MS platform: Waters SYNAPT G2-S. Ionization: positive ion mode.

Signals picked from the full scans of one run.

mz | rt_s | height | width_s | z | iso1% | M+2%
182.963 | 28 | 4.3e5 | 3 | - | - | -
129.015 | 28 | 7.4e4 | 4 | - | - | -
110.009 | 28 | 6.1e4 | 4 | - | - | -
268.948 | 28 | 1.7e4 | 3 | - | - | -
185.962 | 28 | 1.3e4 | 3 | - | - | -
101.020 | 28 | 1.1e4 | 6 | - | - | -
111.010 | 28 | 1.0e4 | 3 | - | - | -
112.007 | 28 | 9.5e3 | 3 | - | - | -
309.165 | 29 | 1.7e4 | 3 | - | - | -
162.113 | 32 | 6.8e4 | 4 | - | - | -
143.082 | 33 | 1.4e5 | 4 | - | - | -
381.079 | 33 | 1.0e5 | 6 | 1 | 11 | 8
203.151 | 33 | 2.5e4 | 4 | - | - | -
705.184 | 33 | 1.4e4 | 5 | 1 | 23 | -
225.123 | 33 | 9.8e3 | 5 | - | - | -
144.102 | 34 | 2.8e6 | 5 | - | - | -
365.105 | 34 | 5.6e4 | 5 | 1 | 12 | -
543.131 | 34 | 2.6e4 | 5 | 1 | 18 | 11
198.088 | 34 | 2.0e4 | 4 | - | - | -
140.070 | 34 | 1.9e4 | 5 | - | - | -
527.158 | 34 | 1.2e4 | 6 | 1 | 19 | -
189.123 | 34 | 1.1e4 | 4 | - | - | -
127.050 | 35 | 2.5e4 | 5 | - | - | -
259.092 | 35 | 2.0e4 | 3 | - | - | -
168.052 | 37 | 4.0e4 | 4 | - | - | -
212.103 | 37 | 2.6e4 | 4 | 1 | 11 | 3
128.107 | 37 | 1.5e4 | 4 | - | - | -
123.056 | 37 | 1.4e4 | 4 | - | - | -
211.069 | 38 | 4.7e4 | 4 | - | - | -
130.050 | 38 | 2.0e4 | 3 | - | - | -
173.092 | 38 | 2.0e4 | 4 | - | - | -
114.055 | 38 | 1.9e4 | 4 | - | - | -
174.088 | 38 | 1.7e4 | 4 | 1 | 7 | -
116.071 | 38 | 1.3e4 | 7 | 1 | 8 | -
136.062 | 39 | 2.4e4 | 3 | - | - | -
215.016 | 40 | 8.3e4 | 4 | 1 | 6 | -
333.140 | 40 | 1.9e4 | 3 | 1 | 15 | -
407.031 | 40 | 1.2e4 | 4 | - | - | -
230.990 | 40 | 8.9e3 | 4 | - | - | -
231.098 | 41 | 4.4e4 | 4 | 1 | 11 | -
196.061 | 41 | 1.9e4 | 4 | 1 | 7 | -
213.087 | 41 | 1.0e4 | 4 | - | - | -
146.093 | 42 | 1.8e5 | 4 | - | - | -
217.130 | 42 | 1.7e5 | 4 | - | - | -
267.059 | 42 | 2.8e4 | 3 | - | - | -
217.155 | 42 | 2.7e4 | 3 | - | - | -
209.056 | 42 | 2.5e4 | 3 | - | - | -
186.087 | 42 | 2.1e4 | 3 | - | - | -
191.045 | 42 | 1.4e4 | 3 | - | - | -
269.124 | 42 | 8.6e3 | 5 | - | - | -
155.045 | 42 | 8.6e3 | 3 | - | - | -
158.118 | 43 | 1.7e6 | 3 | 1 | 7 | -
139.051 | 43 | 9.9e4 | 4 | 1 | 6 | -
204.123 | 43 | 9.5e4 | 4 | 1 | 8 | -
314.123 | 43 | 8.5e4 | 3 | 1 | 14 | -
150.078 | 43 | 5.7e4 | 3 | - | - | -
130.087 | 43 | 3.9e4 | 4 | 1 | 7 | -
343.161 | 43 | 2.0e4 | 4 | 1 | 15 | -
138.092 | 43 | 1.9e4 | 3 | - | - | -
188.103 | 43 | 1.9e4 | 4 | - | - | -
169.036 | 43 | 1.8e4 | 4 | - | - | -
262.129 | 43 | 1.8e4 | 3 | 1 | 13 | -
356.134 | 43 | 1.7e4 | 3 | - | - | -
121.065 | 43 | 1.5e4 | 3 | - | - | -
245.149 | 43 | 1.2e4 | 6 | - | - | -
195.113 | 43 | 1.1e4 | 4 | - | - | -
330.118 | 43 | 1.0e4 | 3 | - | - | -
166.073 | 44 | 1.8e5 | 3 | - | - | -
123.056 | 44 | 7.2e4 | 3 | - | - | -
469.105 | 44 | 2.4e4 | 4 | 1 | 21 | 10
283.140 | 44 | 1.8e4 | 4 | - | - | -
259.129 | 45 | 6.0e4 | 4 | - | - | -
301.151 | 45 | 4.6e4 | 4 | 1 | 14 | 9
228.098 | 45 | 3.6e4 | 4 | - | - | -
213.124 | 45 | 2.1e4 | 4 | - | - | -
215.016 | 45 | 1.8e4 | 4 | - | - | -
190.119 | 45 | 1.7e4 | 6 | - | - | -
330.060 | 46 | 5.9e4 | 4 | - | - | -
342.155 | 46 | 2.1e4 | 3 | - | - | -
130.050 | 47 | 2.4e4 | 6 | 1 | 6 | -
182.081 | 47 | 1.3e4 | 4 | - | - | -
212.053 | 47 | 1.2e4 | 3 | - | - | -
211.119 | 47 | 1.1e4 | 6 | - | - | -
255.134 | 48 | 7.7e4 | 3 | - | - | -
126.092 | 48 | 1.9e4 | 4 | - | - | -
294.100 | 48 | 1.3e4 | 5 | - | - | -
113.024 | 48 | 1.0e4 | 6 | - | - | -
159.077 | 48 | 9.8e3 | 5 | - | - | -
160.108 | 48 | 8.7e3 | 4 | - | - | -
311.037 | 48 | 8.6e3 | 5 | 1 | 11 | -
202.119 | 49 | 1.2e5 | 6 | 1 | 7 | -
332.134 | 49 | 3.6e4 | 4 | - | - | -
152.057 | 49 | 2.8e4 | 4 | - | - | -
196.083 | 49 | 1.9e4 | 4 | - | - | -
158.093 | 49 | 1.5e4 | 4 | - | - | -
301.151 | 51 | 1.9e4 | 4 | - | - | -
456.153 | 51 | 1.7e4 | 4 | - | - | -
474.164 | 51 | 1.5e4 | 4 | 1 | 19 | -
344.134 | 53 | 2.4e4 | 4 | 1 | 16 | -
136.076 | 53 | 2.2e4 | 4 | - | - | -
182.082 | 53 | 2.1e4 | 4 | - | - | -
165.055 | 53 | 1.8e4 | 4 | - | - | -
142.050 | 53 | 1.8e4 | 4 | - | - | -
168.102 | 53 | 1.8e4 | 6 | - | - | -
123.044 | 53 | 1.2e4 | 4 | - | - | -
119.049 | 53 | 1.2e4 | 3 | - | - | -
238.093 | 53 | 9.7e3 | 4 | - | - | -
147.044 | 53 | 8.5e3 | 4 | - | - | -
235.119 | 54 | 2.6e4 | 3 | - | - | -
170.082 | 54 | 1.7e4 | 5 | 1 | 8 | -
264.054 | 54 | 9.7e3 | 4 | 1 | 11 | -
156.066 | 54 | 8.9e3 | 4 | - | - | -
384.151 | 54 | 8.9e3 | 4 | - | - | -
353.134 | 55 | 4.8e4 | 4 | - | - | -
204.134 | 55 | 3.8e4 | 3 | 1 | 9 | -
336.108 | 55 | 1.1e4 | 5 | - | - | -
241.155 | 55 | 1.1e4 | 27 | - | - | -
271.140 | 56 | 6.2e5 | 3 | 1 | 11 | 1
229.129 | 56 | 1.5e4 | 3 | - | - | -
181.061 | 56 | 1.3e4 | 6 | - | - | -
253.130 | 56 | 1.0e4 | 3 | - | - | -
166.098 | 56 | 8.8e3 | 5 | - | - | -
252.073 | 57 | 3.5e4 | 3 | - | - | -
289.150 | 58 | 1.5e4 | 3 | 1 | 15 | -
248.149 | 59 | 7.6e4 | 4 | 1 | 11 | -
122.060 | 60 | 9.1e3 | 4 | - | - | -
174.124 | 61 | 2.1e5 | 3 | 1 | 7 | -
365.174 | 61 | 1.7e4 | 3 | 1 | 17 | 6
267.134 | 62 | 2.1e6 | 4 | 1 | 12 | 1
268.104 | 62 | 1.3e5 | 4 | - | - | -
136.062 | 62 | 9.2e4 | 4 | - | - | -
326.087 | 64 | 5.4e4 | 6 | 1 | 14 | -
245.161 | 64 | 1.0e4 | 3 | - | - | -
150.055 | 64 | 8.6e3 | 5 | - | - | -
136.040 | 65 | 3.3e5 | 4 | 1 | 10 | -
154.050 | 65 | 1.0e5 | 4 | - | - | -
152.057 | 65 | 4.2e4 | 5 | - | - | -
330.060 | 65 | 3.1e4 | 5 | - | - | -
297.144 | 65 | 9.1e3 | 5 | 1 | 20 | -
185.092 | 67 | 2.1e4 | 4 | - | - | -
153.066 | 68 | 4.5e5 | 4 | 1 | 6 | -
174.124 | 69 | 4.1e4 | 4 | 1 | 9 | -
271.140 | 69 | 2.0e4 | 5 | 1 | 12 | -
343.063 | 70 | 1.9e4 | 4 | 1 | 14 | -
276.144 | 71 | 5.4e4 | 4 | 1 | 13 | 2
166.050 | 71 | 2.2e4 | 4 | - | - | -
184.061 | 71 | 1.7e4 | 4 | - | - | -
112.076 | 72 | 1.9e4 | 4 | - | - | -
142.087 | 72 | 1.3e4 | 4 | - | - | -
226.155 | 72 | 1.2e4 | 3 | - | - | -
239.100 | 72 | 1.1e4 | 4 | 1 | 12 | -
217.118 | 72 | 1.1e4 | 4 | - | - | -
140.082 | 74 | 1.6e4 | 4 | 1 | 7 | -
257.113 | 74 | 1.3e4 | 4 | 1 | 11 | -
155.082 | 75 | 2.3e4 | 3 | - | - | -
177.103 | 76 | 2.1e5 | 3 | 1 | 9 | -
139.051 | 76 | 1.8e4 | 4 | - | - | -
275.110 | 76 | 1.8e4 | 3 | 1 | 12 | -
203.082 | 76 | 1.4e4 | 3 | 1 | 16 | -
132.012 | 76 | 1.2e4 | 3 | - | - | -
212.103 | 76 | 9.8e3 | 4 | - | - | -
218.139 | 76 | 9.6e3 | 4 | - | - | -
192.033 | 76 | 9.3e3 | 6 | - | - | -
215.103 | 76 | 9.3e3 | 4 | 1 | 11 | -
221.092 | 76 | 8.9e3 | 3 | - | - | -
229.155 | 77 | 9.1e4 | 4 | 1 | 11 | 1
438.197 | 77 | 1.7e4 | 4 | 1 | 20 | -
303.112 | 77 | 1.6e4 | 6 | - | - | -
256.082 | 77 | 1.2e4 | 3 | - | - | -
140.071 | 78 | 1.4e4 | 4 | - | - | -
542.257 | 78 | 8.7e3 | 3 | - | - | -
153.041 | 79 | 4.5e4 | 3 | - | - | -
144.066 | 79 | 1.3e4 | 6 | 1 | 7 | -
284.171 | 79 | 1.3e4 | 4 | - | - | -
338.087 | 80 | 3.6e4 | 6 | - | - | -
215.049 | 80 | 2.3e4 | 5 | - | - | -
313.140 | 80 | 1.3e4 | 9 | - | - | -
295.129 | 80 | 1.3e4 | 4 | - | - | -
166.073 | 81 | 9.8e4 | 4 | - | - | -
262.165 | 81 | 7.1e4 | 5 | - | - | -
290.135 | 81 | 1.1e4 | 5 | - | - | -
298.114 | 81 | 9.9e3 | 7 | - | - | -
285.156 | 83 | 1.1e5 | 4 | 1 | 13 | -
283.139 | 83 | 4.0e4 | 5 | 1 | 12 | -
112.076 | 83 | 2.3e4 | 5 | - | - | -
152.057 | 83 | 2.2e4 | 4 | - | - | -
297.108 | 83 | 1.7e4 | 5 | - | - | -
151.062 | 83 | 1.6e4 | 5 | - | - | -
239.101 | 83 | 1.2e4 | 5 | - | - | -
150.092 | 83 | 8.6e3 | 5 | - | - | -
166.087 | 84 | 3.4e4 | 3 | - | - | -
350.124 | 84 | 1.5e4 | 7 | - | - | -
136.062 | 84 | 8.5e3 | 5 | - | - | -
254.103 | 85 | 8.2e4 | 4 | 1 | 10 | -
245.150 | 85 | 3.6e4 | 6 | 1 | 12 | -
199.108 | 85 | 2.8e4 | 4 | - | - | -
281.150 | 85 | 2.2e4 | 4 | - | - | -
568.272 | 85 | 2.2e4 | 4 | - | - | -
473.177 | 85 | 1.8e4 | 4 | 1 | 23 | -
132.066 | 85 | 1.5e4 | 6 | - | - | -
